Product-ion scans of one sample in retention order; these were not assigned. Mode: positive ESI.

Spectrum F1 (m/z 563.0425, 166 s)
418.0250 : 70, 402.9676 : 79, 396.9893 : 85, 340.8969 : 82, 294.0161 : 222, 293.0119 : 1000, 291.0697 : 82, 272.0287 : 117, 271.0348 : 126, 268.9231 : 70, 265.1435 : 94, 214.1439 : 94, 171.0749 : 73, 133.1000 : 111

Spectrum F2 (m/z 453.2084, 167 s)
453.2094 : 1000, 451.2137 : 430, 451.1172 : 10, 411.0847 : 17, 351.0244 : 10, 340.9973 : 11, 334.2454 : 12, 322.1143 : 10, 301.0858 : 12, 298.8834 : 12, 291.0852 : 11, 279.0954 : 12, 232.9759 : 12, 112.0861 : 12

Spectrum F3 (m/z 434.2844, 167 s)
432.2787 : 347, 417.2562 : 53, 416.2558 : 190, 415.2525 : 1000, 371.2260 : 33, 327.2001 : 29, 309.1889 : 25, 265.1616 : 26, 221.1368 : 64, 178.1122 : 22, 177.1102 : 183, 134.0871 : 23, 133.0838 : 332, 89.0580 : 294

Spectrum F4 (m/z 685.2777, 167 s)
643.0721 : 118, 630.7067 : 121, 622.0514 : 131, 620.7239 : 125, 599.3207 : 111, 579.7579 : 128, 455.5010 : 142, 455.1465 : 97, 416.2680 : 97, 415.2527 : 1000, 293.1904 : 93, 271.0297 : 235, 193.0420 : 104, 177.1140 : 111

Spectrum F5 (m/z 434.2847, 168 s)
432.2782 : 329, 417.2566 : 62, 416.2560 : 198, 415.2521 : 1000, 397.2421 : 15, 371.2265 : 38, 327.1979 : 34, 283.1752 : 15, 265.1631 : 25, 221.1369 : 42, 177.1102 : 198, 134.0879 : 31, 133.0838 : 390, 89.0578 : 365

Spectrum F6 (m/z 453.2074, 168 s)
453.2123 : 247, 451.2133 : 1000, 394.2157 : 31, 393.2084 : 88

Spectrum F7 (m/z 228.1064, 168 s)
225.0578 : 112, 215.0504 : 124, 207.0874 : 210, 207.0516 : 210, 205.0883 : 1000, 189.0414 : 217, 183.0775 : 322, 169.9748 : 105, 163.9361 : 326, 163.0222 : 105, 161.0630 : 509, 159.0082 : 116, 145.0164 : 139, 126.0403 : 374

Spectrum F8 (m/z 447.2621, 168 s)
431.2389 : 104, 430.2341 : 235, 429.2323 : 1000, 411.2189 : 55, 393.2062 : 180, 383.2315 : 58, 235.1105 : 89, 177.1098 : 124, 147.0628 : 118, 133.0852 : 241, 131.0666 : 66, 103.0369 : 417, 89.0580 : 336, 87.0440 : 61

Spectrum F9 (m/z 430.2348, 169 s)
430.2338 : 27, 416.2557 : 147, 415.2518 : 1000, 415.1963 : 22, 371.2231 : 60, 327.2025 : 22, 221.1363 : 42, 177.1108 : 232, 147.0628 : 32, 134.0856 : 24, 133.0836 : 487, 103.0361 : 112, 89.0581 : 317, 87.0432 : 93

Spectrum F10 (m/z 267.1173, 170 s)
267.1174 : 1000, 256.0563 : 119, 255.1002 : 54, 203.0662 : 54, 200.0746 : 88, 173.1313 : 98, 159.0244 : 81, 146.0530 : 95, 134.0690 : 58, 131.0026 : 102, 121.0614 : 78, 111.0235 : 95

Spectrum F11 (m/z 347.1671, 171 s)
347.1695 : 1000, 345.1509 : 189, 337.1973 : 78, 324.0209 : 85, 302.1342 : 68, 263.0569 : 72, 249.1175 : 88, 240.1495 : 121, 233.0761 : 98, 167.0887 : 65, 161.0684 : 65, 152.0795 : 68, 111.1137 : 107, 99.9837 : 81

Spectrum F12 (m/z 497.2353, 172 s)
497.2358 : 1000, 495.2393 : 669, 495.1392 : 16, 477.0375 : 30, 451.1812 : 23, 391.1449 : 17, 368.1012 : 24, 342.8834 : 15, 328.0499 : 17, 308.0796 : 22, 299.1091 : 19, 249.0638 : 17, 224.9582 : 18, 85.0283 : 19

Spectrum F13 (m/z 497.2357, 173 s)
497.2360 : 464, 495.2404 : 1000, 495.1707 : 30, 488.5982 : 11, 437.2361 : 90, 390.0149 : 17, 321.0047 : 11, 265.2415 : 11, 231.0838 : 11, 212.0219 : 16

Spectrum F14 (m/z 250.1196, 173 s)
250.1158 : 257, 237.9585 : 138, 234.0690 : 125, 233.0696 : 201, 228.0987 : 235, 227.1014 : 1000, 207.0532 : 150, 205.0883 : 304, 189.0397 : 210, 184.0791 : 100, 183.0762 : 235, 163.0258 : 119, 161.0669 : 273, 139.0517 : 141

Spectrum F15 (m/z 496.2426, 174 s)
496.2456 : 1000, 476.2543 : 31, 438.2373 : 90, 437.2347 : 300

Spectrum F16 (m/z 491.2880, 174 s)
491.2861 : 136, 474.2636 : 304, 473.2582 : 1000, 437.2386 : 268, 323.1670 : 57, 309.1875 : 51, 235.1151 : 149, 219.1195 : 46, 177.1086 : 169, 175.0940 : 104, 133.0835 : 314, 103.0379 : 356, 89.0577 : 241, 87.0414 : 57

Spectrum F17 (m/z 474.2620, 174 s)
460.2840 : 170, 459.2796 : 1000, 415.2511 : 61, 371.2267 : 21, 309.1878 : 18, 265.1626 : 60, 221.1362 : 50, 178.1130 : 25, 177.1107 : 245, 133.0840 : 399, 103.0367 : 110, 90.0622 : 20, 89.0578 : 455, 87.0435 : 17

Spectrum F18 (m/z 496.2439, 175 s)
496.2435 : 1000, 494.1109 : 24, 439.2691 : 31, 439.2420 : 47, 438.2378 : 73, 437.2342 : 368, 437.1617 : 29, 378.3706 : 26, 365.0589 : 24, 363.1702 : 22, 295.0382 : 24, 285.1144 : 22, 215.1403 : 22, 104.9388 : 28

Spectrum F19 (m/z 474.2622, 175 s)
460.2853 : 254, 459.2797 : 1000, 429.2292 : 42, 415.2571 : 53, 371.2242 : 67, 353.2138 : 60, 265.1665 : 113, 221.1362 : 66, 178.1182 : 39, 177.1097 : 189, 147.0641 : 68, 133.0842 : 679, 103.0388 : 180, 89.0572 : 288

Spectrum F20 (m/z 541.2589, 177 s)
541.2621 : 1000, 539.2665 : 417, 539.2031 : 23, 520.2859 : 23, 485.9798 : 22, 461.0966 : 27, 459.2815 : 29, 438.2375 : 26, 417.0132 : 25, 397.0825 : 25, 381.1814 : 28, 216.9409 : 25, 110.8479 : 28, 89.0595 : 30

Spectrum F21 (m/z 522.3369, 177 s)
522.3371 : 47, 520.3322 : 944, 505.3113 : 47, 504.3105 : 219, 503.3058 : 1000, 459.2797 : 32, 415.2549 : 24, 353.2134 : 21, 265.1625 : 48, 221.1357 : 67, 177.1102 : 196, 134.0875 : 24, 133.0839 : 324, 89.0580 : 257

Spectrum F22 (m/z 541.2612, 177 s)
541.2617 : 1000, 539.2679 : 703, 539.2172 : 41, 510.9250 : 30, 509.2969 : 21, 497.1639 : 37, 458.2421 : 26, 446.6861 : 26, 437.2374 : 21, 424.2334 : 34, 348.1573 : 22, 338.9879 : 25, 313.1230 : 23, 167.0535 : 25

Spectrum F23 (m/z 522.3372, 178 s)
522.3369 : 43, 520.3326 : 907, 505.3136 : 64, 504.3084 : 216, 503.3045 : 1000, 459.2770 : 24, 415.2523 : 28, 265.1630 : 40, 221.1372 : 88, 177.1090 : 188, 133.0839 : 432, 131.0674 : 23, 89.0581 : 341, 87.0418 : 30

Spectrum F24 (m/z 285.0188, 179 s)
285.0179 : 504, 253.2014 : 23, 235.0620 : 22, 227.0248 : 22, 211.9571 : 23, 197.0665 : 23, 183.0660 : 29, 157.0085 : 68, 156.0087 : 1000, 130.0128 : 43, 125.9900 : 30, 120.0553 : 55, 108.0416 : 130, 92.0471 : 317

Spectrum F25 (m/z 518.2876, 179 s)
504.3091 : 214, 503.3041 : 1000, 415.2482 : 37, 309.1870 : 65, 265.1627 : 51, 221.1388 : 122, 191.0941 : 36, 178.1029 : 29, 177.1096 : 242, 147.0637 : 34, 134.0860 : 34, 133.0835 : 338, 103.0379 : 44, 89.0581 : 353

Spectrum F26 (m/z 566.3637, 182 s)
566.3652 : 56, 564.3582 : 1000, 549.3354 : 38, 548.3353 : 147, 547.3315 : 609, 503.3070 : 21, 353.2180 : 22, 265.1620 : 24, 221.1355 : 33, 177.1101 : 107, 133.0839 : 254, 131.0678 : 17, 89.0581 : 215, 87.0426 : 21

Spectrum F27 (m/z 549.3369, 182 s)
549.3381 : 54, 547.3306 : 1000, 503.3060 : 62, 353.2156 : 56, 309.1884 : 91, 265.1638 : 82, 221.1363 : 196, 178.1141 : 50, 177.1102 : 567, 175.0950 : 62, 133.0840 : 957, 131.0668 : 58, 89.0582 : 769, 87.0431 : 62

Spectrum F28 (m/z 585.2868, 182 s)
585.2895 : 1000, 583.2917 : 539, 583.1950 : 26, 561.1030 : 23, 541.2725 : 27, 519.1173 : 21, 452.2064 : 19, 451.2156 : 21, 384.8116 : 20, 362.1382 : 21, 343.0458 : 24, 322.1892 : 18, 260.1272 : 18, 184.1100 : 20

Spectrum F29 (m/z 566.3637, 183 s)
566.3630 : 63, 564.3589 : 1000, 549.3409 : 29, 548.3358 : 170, 547.3322 : 650, 309.1905 : 24, 221.1364 : 28, 178.1138 : 19, 177.1096 : 137, 134.0865 : 21, 133.0837 : 335, 131.0697 : 20, 89.0583 : 352, 87.0420 : 37

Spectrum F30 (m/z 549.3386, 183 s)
547.3317 : 1000, 459.2762 : 62, 353.2159 : 65, 309.1876 : 51, 265.1645 : 65, 221.1356 : 158, 178.1118 : 63, 177.1095 : 521, 134.0869 : 42, 133.0842 : 794, 131.0678 : 73, 90.0616 : 57, 89.0579 : 692, 87.0426 : 65

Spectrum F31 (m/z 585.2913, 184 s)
585.2939 : 130, 583.2931 : 1000, 583.1819 : 21, 559.0122 : 13, 558.0144 : 16, 526.2863 : 27, 525.2917 : 108, 438.3439 : 11

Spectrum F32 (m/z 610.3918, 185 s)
610.3906 : 54, 608.3859 : 1000, 593.3597 : 26, 592.3619 : 174, 591.3572 : 420, 309.1892 : 33, 265.1663 : 27, 221.1350 : 38, 177.1107 : 118, 134.0877 : 19, 133.0838 : 241, 90.0616 : 20, 89.0583 : 205, 87.0436 : 18

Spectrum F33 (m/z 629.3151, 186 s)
629.3141 : 1000, 627.6445 : 44, 627.3202 : 243, 588.1675 : 43, 569.0564 : 35, 552.2018 : 32, 449.2139 : 31, 422.9318 : 35, 394.2355 : 34, 388.9155 : 35, 357.0531 : 40, 339.2339 : 39, 315.6625 : 75, 124.9055 : 43

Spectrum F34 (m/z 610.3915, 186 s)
610.3917 : 77, 608.3854 : 1000, 593.3619 : 28, 592.3611 : 121, 591.3583 : 402, 547.3312 : 16, 353.2160 : 15, 309.1879 : 17, 265.1610 : 15, 221.1358 : 28, 177.1101 : 105, 133.0841 : 208, 131.0692 : 15, 89.0579 : 186

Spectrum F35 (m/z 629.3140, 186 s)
629.3181 : 1000, 627.3162 : 599, 627.2401 : 38, 626.7125 : 31, 489.7228 : 27, 474.0457 : 26, 453.0846 : 37, 400.9922 : 26, 339.0762 : 25, 315.9568 : 26, 315.1545 : 91, 301.0375 : 25, 160.9715 : 26, 159.0537 : 26

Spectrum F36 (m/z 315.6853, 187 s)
295.1370 : 489, 293.1421 : 1000, 278.0958 : 232, 277.0955 : 309, 259.0841 : 236, 251.0841 : 258, 233.0699 : 421, 207.0535 : 352, 205.0892 : 253, 183.0765 : 223, 161.0595 : 232, 145.0183 : 185, 144.0769 : 262, 89.0568 : 185

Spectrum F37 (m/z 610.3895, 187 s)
610.3936 : 88, 608.3851 : 1000, 593.3662 : 30, 592.3631 : 136, 591.3594 : 402, 353.2155 : 21, 265.1614 : 20, 221.1344 : 25, 178.1144 : 21, 177.1103 : 104, 134.0864 : 23, 133.0840 : 347, 90.0602 : 21, 89.0582 : 380

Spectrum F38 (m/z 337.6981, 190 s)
329.1833 : 371, 277.0978 : 319, 251.0780 : 254, 240.1102 : 399, 233.0703 : 385, 218.0986 : 469, 205.0989 : 244, 189.0392 : 286, 177.1089 : 338, 166.0880 : 624, 144.0750 : 788, 133.0827 : 859, 107.0708 : 249, 89.0578 : 1000

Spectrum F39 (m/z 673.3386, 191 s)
673.3389 : 1000, 671.3491 : 513, 668.0859 : 50, 597.3915 : 55, 550.1140 : 62, 499.0710 : 48, 460.0467 : 41, 445.2106 : 45, 415.0176 : 69, 393.3641 : 52, 390.9384 : 57, 363.1442 : 45, 351.0483 : 57, 215.0609 : 41

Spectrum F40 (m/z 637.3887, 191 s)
637.3853 : 75, 635.3845 : 1000, 591.3495 : 62, 283.1686 : 59, 265.1611 : 125, 222.1384 : 62, 221.1370 : 181, 219.1181 : 73, 178.1157 : 93, 177.1100 : 630, 134.0874 : 110, 133.0840 : 987, 89.0579 : 553, 87.0424 : 93

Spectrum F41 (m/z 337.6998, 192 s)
329.6804 : 318, 329.1847 : 438, 314.1418 : 250, 286.0840 : 271, 277.0922 : 526, 218.0940 : 266, 210.1144 : 344, 207.0504 : 281, 188.1018 : 537, 166.0890 : 604, 154.0263 : 250, 144.0757 : 354, 133.0832 : 734, 89.0582 : 1000

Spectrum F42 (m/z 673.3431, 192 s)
673.3376 : 309, 671.3438 : 1000, 671.1805 : 19, 614.3569 : 20, 613.3463 : 78, 611.7037 : 24, 579.1205 : 18, 489.1774 : 18, 447.6553 : 18, 414.2326 : 24, 413.1150 : 19, 345.3659 : 18, 321.0175 : 23, 320.7574 : 20

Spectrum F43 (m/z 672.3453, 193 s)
672.3475 : 1000, 669.2589 : 77, 614.3823 : 70, 613.3447 : 383, 474.9746 : 57, 451.2058 : 66, 378.8639 : 54, 352.9349 : 59, 294.0805 : 52, 283.2690 : 84, 249.9816 : 63, 223.0974 : 73, 200.0619 : 52, 133.0807 : 113

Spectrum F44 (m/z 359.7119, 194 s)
352.2111 : 100, 351.1984 : 602, 340.2068 : 90, 232.1266 : 212, 221.1356 : 195, 218.0928 : 88, 210.1138 : 262, 188.1010 : 210, 177.1087 : 253, 174.0856 : 86, 166.0876 : 744, 144.0755 : 548, 133.0837 : 640, 89.0585 : 1000

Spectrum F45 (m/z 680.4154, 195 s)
680.4173 : 557, 397.2594 : 91, 353.2125 : 154, 309.1929 : 115, 265.1634 : 237, 221.1349 : 113, 178.1127 : 87, 177.1113 : 439, 134.0889 : 139, 133.0851 : 1000, 131.0683 : 101, 90.0610 : 122, 89.0581 : 730, 87.0424 : 94

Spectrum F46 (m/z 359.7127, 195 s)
351.6987 : 319, 351.2000 : 905, 351.1648 : 227, 232.1258 : 232, 221.1372 : 490, 210.1131 : 614, 188.1010 : 381, 177.1118 : 342, 175.0920 : 168, 166.0894 : 768, 144.0757 : 883, 133.0843 : 835, 90.0623 : 300, 89.0583 : 1000

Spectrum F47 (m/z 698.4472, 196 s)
698.4424 : 68, 696.4366 : 1000, 681.4277 : 39, 680.4149 : 83, 679.4127 : 207, 669.6068 : 29, 310.1986 : 24, 221.1360 : 79, 177.1091 : 127, 133.0834 : 214, 117.0853 : 20, 90.0687 : 24, 89.0583 : 330, 87.0432 : 45

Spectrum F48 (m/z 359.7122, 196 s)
351.6913 : 345, 351.1964 : 496, 341.0834 : 259, 293.9348 : 316, 278.0969 : 273, 232.1223 : 417, 221.1219 : 345, 218.0938 : 417, 207.0561 : 424, 188.0958 : 439, 177.1127 : 482, 133.0861 : 547, 103.0375 : 604, 89.0561 : 1000

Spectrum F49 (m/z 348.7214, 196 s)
347.1904 : 257, 283.1729 : 135, 261.1881 : 132, 210.1127 : 105, 199.0910 : 92, 191.0756 : 99, 188.0952 : 112, 177.1098 : 368, 171.0160 : 86, 166.0922 : 105, 160.0601 : 115, 133.0834 : 1000, 124.0768 : 102, 89.0587 : 595

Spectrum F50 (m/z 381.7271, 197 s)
373.2170 : 465, 362.7238 : 299, 277.0970 : 158, 254.1501 : 191, 243.1629 : 187, 210.1117 : 324, 205.0140 : 162, 188.1030 : 502, 186.2104 : 195, 177.1101 : 291, 166.0887 : 680, 133.0843 : 506, 105.0365 : 154, 89.0574 : 1000

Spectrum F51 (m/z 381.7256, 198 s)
373.7072 : 152, 373.2133 : 545, 362.7265 : 224, 362.2233 : 187, 359.1795 : 111, 232.1277 : 355, 210.1144 : 297, 199.1231 : 96, 188.1022 : 375, 177.1098 : 180, 166.0883 : 464, 144.0751 : 226, 133.0843 : 756, 89.0582 : 1000

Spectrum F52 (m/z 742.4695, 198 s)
742.4703 : 73, 740.4665 : 1000, 725.4515 : 24, 724.4351 : 68, 723.4379 : 180, 571.3783 : 22, 221.1329 : 22, 178.1160 : 47, 177.1081 : 94, 175.0959 : 50, 152.0169 : 23, 133.0833 : 274, 89.0588 : 205, 87.0438 : 23

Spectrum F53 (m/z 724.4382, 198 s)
724.4488 : 374, 542.3053 : 157, 542.1636 : 143, 397.2389 : 456, 353.2196 : 213, 327.1967 : 230, 265.1620 : 209, 261.1293 : 148, 205.0869 : 165, 177.1110 : 678, 175.0967 : 152, 133.0819 : 1000, 90.0603 : 383, 89.0584 : 396

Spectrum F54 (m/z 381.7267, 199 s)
374.2145 : 106, 373.2153 : 369, 362.2162 : 107, 254.1402 : 115, 232.1300 : 223, 210.1148 : 224, 188.1016 : 189, 178.1187 : 63, 177.1105 : 296, 166.0876 : 364, 161.0642 : 62, 144.0752 : 278, 133.0836 : 792, 89.0581 : 1000

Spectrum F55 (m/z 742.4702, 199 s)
742.4728 : 127, 740.4653 : 1000, 740.4065 : 120, 724.4232 : 67, 723.4368 : 160, 657.4782 : 44, 589.1142 : 43, 404.0119 : 43, 278.2109 : 53, 221.1488 : 44, 178.1155 : 37, 177.1102 : 123, 133.0851 : 431, 89.0583 : 331

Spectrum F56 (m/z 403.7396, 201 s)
395.7200 : 264, 395.2245 : 561, 351.2120 : 277, 298.1678 : 214, 243.1484 : 248, 210.1163 : 413, 199.1200 : 313, 189.0438 : 234, 188.1001 : 515, 177.1118 : 673, 166.0897 : 320, 144.0720 : 627, 133.0826 : 799, 89.0568 : 1000

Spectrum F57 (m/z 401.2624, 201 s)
399.7112 : 177, 399.2070 : 208, 395.2309 : 158, 378.0038 : 155, 351.1913 : 138, 254.1379 : 251, 232.1296 : 155, 221.1373 : 377, 199.1241 : 177, 188.1074 : 214, 177.1088 : 335, 133.0829 : 293, 89.0573 : 1000, 87.0456 : 161

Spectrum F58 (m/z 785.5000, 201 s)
785.4943 : 1000, 768.4589 : 164, 767.4708 : 456, 705.0154 : 111, 619.3267 : 131, 590.0685 : 118, 177.1084 : 239, 175.0949 : 161, 168.0295 : 206, 133.0835 : 633, 131.0697 : 115, 107.0655 : 108, 89.0596 : 459, 87.0423 : 148

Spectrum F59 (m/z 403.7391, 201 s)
396.2465 : 171, 395.2247 : 495, 384.2370 : 308, 254.1362 : 137, 232.1308 : 232, 210.1126 : 322, 188.1002 : 367, 177.1069 : 313, 166.0880 : 535, 146.0906 : 99, 144.0739 : 298, 133.0842 : 928, 89.0582 : 1000, 87.0429 : 140

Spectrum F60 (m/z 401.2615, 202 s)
399.2085 : 195, 395.2307 : 229, 384.7375 : 349, 384.2367 : 233, 265.1677 : 243, 243.1508 : 229, 221.1334 : 661, 207.0541 : 212, 188.0981 : 336, 177.1093 : 524, 166.0873 : 363, 144.0777 : 250, 133.0841 : 911, 89.0574 : 1000

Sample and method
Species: Homo sapiens
Mass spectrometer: maXis impact HD
Extract: 90% ethanol-water
Material: stool (fecal swab)
Method: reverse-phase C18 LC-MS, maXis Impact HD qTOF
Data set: American Gut Phase 1 - Metabolomics
MassIVE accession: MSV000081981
